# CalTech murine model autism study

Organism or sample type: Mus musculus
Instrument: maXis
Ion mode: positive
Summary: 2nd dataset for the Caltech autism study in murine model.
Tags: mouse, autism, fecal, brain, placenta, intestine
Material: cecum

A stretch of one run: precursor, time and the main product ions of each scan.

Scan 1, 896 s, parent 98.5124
<peaks>
96.0103:100
87.0048:79
86.0069:11
95.0135:8
90.9481:8
88.0074:6
88.0238:4
95.9891:3
</peaks>

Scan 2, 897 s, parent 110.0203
<peaks>
87.0046:100
96.0098:67
99.0140:20
110.0216:8
105.0153:8
86.0076:5
97.0096:5
77.9995:3
</peaks>

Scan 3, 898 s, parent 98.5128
<peaks>
87.0051:100
96.0101:77
90.9489:23
86.0079:16
95.0110:8
77.0014:6
88.0044:5
90.0741:5
</peaks>

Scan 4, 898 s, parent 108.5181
<peaks>
87.0046:100
96.0091:51
99.9481:33
90.9487:32
100.9440:15
95.0098:15
86.0095:10
94.9789:7
88.0041:7
97.0122:7
97.9310:6
78.0000:6
100.0332:6
101.9456:5
106.9609:5
94.0138:5
77.0309:5
97.9556:5
81.0392:4
104.9998:4
87.9593:4
96.0438:3
</peaks>

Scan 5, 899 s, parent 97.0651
<peaks>
87.0051:100
90.9490:18
86.0078:9
95.0110:9
84.0004:7
81.9378:7
87.0939:4
</peaks>
